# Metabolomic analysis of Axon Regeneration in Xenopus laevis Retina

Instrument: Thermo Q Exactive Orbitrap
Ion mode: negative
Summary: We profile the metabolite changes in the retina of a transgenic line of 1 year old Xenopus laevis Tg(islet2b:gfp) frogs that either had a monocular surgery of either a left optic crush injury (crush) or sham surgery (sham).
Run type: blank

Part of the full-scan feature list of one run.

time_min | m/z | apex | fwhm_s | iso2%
10.55 | 325.1841 | 7.1e2 | 16 | -
10.55 | 136.9086 | 6.9e2 | 22 | -
10.57 | 146.9375 | 2.1e3 | 17 | -
10.62 | 134.8637 | 6.6e4 | 9 | -
10.62 | 134.8647 | 4.2e4 | 9 | -
10.62 | 160.8410 | 3.7e4 | 9 | -
10.62 | 172.0870 | 2.4e4 | 16 | -
10.62 | 138.8590 | 5.0e3 | 8 | -
10.62 | 203.9465 | 2.2e3 | 16 | -
10.62 | 126.8798 | 1.7e3 | 23 | -
10.62 | 166.8322 | 1.4e3 | 25 | -
10.62 | 135.9698 | 1.2e3 | 8 | -
10.62 | 163.8385 | 1.2e3 | 23 | -
10.62 | 179.8828 | 1.1e3 | 9 | -
10.62 | 148.9054 | 1.0e3 | 12 | -
10.62 | 174.8640 | 8.2e2 | 22 | -
10.62 | 128.8769 | 7.9e2 | 18 | -
10.62 | 87.6843 | 6.5e2 | 37 | -
10.62 | 238.9312 | 4.9e2 | 9 | -
10.65 | 80.9735 | 5.7e3 | 9 | -
10.67 | 789.1577 | 8.0e2 | 11 | -
10.70 | 105.0180 | 4.8e4 | 6 | -
10.70 | 119.0337 | 2.3e4 | 6 | -
10.70 | 80.9735 | 2.3e4 | 5 | -
10.70 | 190.9277 | 9.8e3 | 9 | -
10.70 | 188.9710 | 9.4e3 | 16 | -
10.70 | 92.0057 | 8.2e3 | 6 | -
10.70 | 82.9705 | 7.7e3 | 6 | -
10.70 | 127.0001 | 7.7e3 | 14 | -
10.70 | 204.9434 | 7.5e3 | 9 | -
10.70 | 82.9528 | 4.8e3 | 6 | -
10.70 | 180.8988 | 4.1e3 | 6 | -
10.70 | 189.9308 | 3.8e3 | 6 | -
10.70 | 93.0066 | 3.8e3 | 8 | -
10.70 | 96.9588 | 2.8e3 | 6 | -
10.70 | 94.9892 | 2.7e3 | 6 | -
10.70 | 140.9850 | 2.2e3 | 8 | -
10.70 | 262.9759 | 2.1e3 | 16 | -
10.70 | 107.9925 | 2.0e3 | 6 | -
10.70 | 179.9019 | 1.4e3 | 25 | -
10.73 | 87.6872 | 1.0e3 | 23 | -
10.73 | 205.8390 | 5.9e2 | 8 | -
10.76 | 87.6894 | 8.3e2 | 6 | -
10.78 | 207.8361 | 5.9e2 | 16 | -
10.81 | 789.1890 | 7.9e2 | 22 | -
10.83 | 87.6881 | 8.4e2 | 23 | -
10.88 | 155.8731 | 5.3e4 | 17 | -
10.88 | 105.9591 | 2.0e4 | 16 | -
10.88 | 162.8380 | 1.0e4 | 6 | -
10.88 | 146.9072 | 2.3e3 | 9 | -
10.88 | 182.9877 | 7.2e2 | 25 | -
10.88 | 81.0725 | 2.3e2 | 14 | -
10.93 | 160.8410 | 2.2e4 | 8 | -
10.93 | 174.9552 | 9.6e3 | 8 | -
10.93 | 188.9709 | 6.4e3 | 6 | -
10.93 | 82.9527 | 4.7e3 | 8 | -
10.93 | 102.9555 | 3.7e3 | 8 | -
10.93 | 204.9434 | 3.3e3 | 6 | -
10.93 | 189.9307 | 1.7e3 | 9 | -
10.93 | 164.9263 | 1.5e3 | 17 | -
10.93 | 312.9728 | 5.7e2 | 51 | -
11.04 | 162.8381 | 2.4e4 | 6 | -
11.04 | 119.0337 | 1.9e4 | 6 | -
11.04 | 190.9277 | 1.8e4 | 6 | -
11.04 | 204.9435 | 1.5e4 | 9 | -
11.04 | 174.9552 | 1.1e4 | 6 | -
11.04 | 164.8352 | 8.9e3 | 6 | -
11.04 | 92.0057 | 8.5e3 | 9 | -
11.04 | 82.9705 | 7.1e3 | 6 | -
11.04 | 188.9710 | 6.9e3 | 6 | -
11.04 | 127.0001 | 6.6e3 | 6 | -
11.04 | 180.8988 | 5.4e3 | 9 | -
11.04 | 180.9722 | 5.1e3 | 6 | -
11.04 | 203.9466 | 3.6e3 | 13 | -
11.04 | 94.9892 | 3.4e3 | 14 | -
11.04 | 158.9775 | 3.4e3 | 9 | -
11.04 | 82.9528 | 3.4e3 | 6 | -
11.04 | 421.2265 | 2.9e3 | 6 | -
11.04 | 194.9880 | 2.1e3 | 6 | -
11.12 | 789.1098 | 9.0e2 | 5 | -
11.14 | 134.8637 | 4.8e4 | 33 | -
11.19 | 105.0180 | 3.6e4 | 5 | -
11.19 | 80.9735 | 1.4e4 | 5 | -
11.19 | 82.9705 | 5.7e3 | 6 | -
11.19 | 92.0057 | 4.3e3 | 5 | -
11.19 | 789.1245 | 1.0e3 | 9 | -
11.19 | 180.8118 | 5.1e2 | 16 | -
11.22 | 190.9277 | 4.3e4 | 5 | -
11.22 | 164.8352 | 3.0e4 | 6 | -
11.22 | 174.9552 | 2.6e4 | 6 | -
11.22 | 119.0338 | 2.1e4 | 5 | -
11.22 | 188.9710 | 1.9e4 | 6 | -
11.22 | 127.0001 | 1.7e4 | 6 | -
11.22 | 189.9308 | 1.2e4 | 9 | -
11.22 | 180.9722 | 1.2e4 | 6 | -
11.22 | 158.9776 | 9.9e3 | 5 | -
11.22 | 203.9466 | 9.1e3 | 5 | -
11.22 | 172.9933 | 7.7e3 | 5 | -
11.22 | 421.2265 | 7.5e3 | 6 | -
11.22 | 138.8590 | 6.2e3 | 8 | -
